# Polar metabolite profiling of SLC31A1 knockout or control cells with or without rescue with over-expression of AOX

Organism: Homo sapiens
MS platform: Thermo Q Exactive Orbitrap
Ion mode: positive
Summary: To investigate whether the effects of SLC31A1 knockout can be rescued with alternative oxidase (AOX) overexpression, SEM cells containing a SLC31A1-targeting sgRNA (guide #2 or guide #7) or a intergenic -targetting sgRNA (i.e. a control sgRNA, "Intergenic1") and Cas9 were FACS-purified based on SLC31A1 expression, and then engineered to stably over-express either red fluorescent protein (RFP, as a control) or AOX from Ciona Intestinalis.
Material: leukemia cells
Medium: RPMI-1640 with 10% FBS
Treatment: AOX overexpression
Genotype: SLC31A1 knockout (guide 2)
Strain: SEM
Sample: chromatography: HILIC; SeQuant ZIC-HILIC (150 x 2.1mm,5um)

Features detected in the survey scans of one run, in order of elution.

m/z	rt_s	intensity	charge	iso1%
136.087	183	4.3e5	-	-
131.060	183	4.1e5	-	-
140.071	183	2.9e5	-	-
162.076	183	2.4e5	-	-
123.079	183	2.4e5	-	-
187.071	183	2.2e5	-	-
224.103	183	1.6e5	-	-
910.844	183	1.4e5	-	-
246.170	183	1.1e5	-	-
324.118	183	9.5e4	-	-
149.066	183	9.3e4	-	-
245.113	183	9.0e4	-	-
264.098	183	7.1e4	-	-
128.143	183	7.0e4	-	-
626.009	184	4.5e5	1	32
184.108	184	3.0e5	-	-
267.145	184	2.2e5	-	-
205.082	184	2.0e5	-	-
303.070	184	1.3e5	-	-
213.160	184	1.0e5	-	-
254.113	184	9.7e4	-	-
246.134	184	9.2e4	-	-
114.055	184	6.5e4	-	-
170.044	186	3.7e5	-	-
188.079	186	1.6e5	-	-
300.201	186	1.1e5	-	-
633.021	186	1.1e5	-	-
386.046	186	1.1e5	-	-
84.064	186	8.6e4	-	-
223.071	186	7.4e4	-	-
271.044	187	2.8e5	-	-
329.097	187	2.4e5	-	-
479.944	187	2.3e5	-	-
327.118	187	2.0e5	-	-
255.097	187	1.7e5	-	-
287.123	187	1.6e5	-	-
284.123	187	1.3e5	-	-
140.082	187	1.3e5	-	-
179.081	187	1.1e5	-	-
128.071	187	1.0e5	-	-
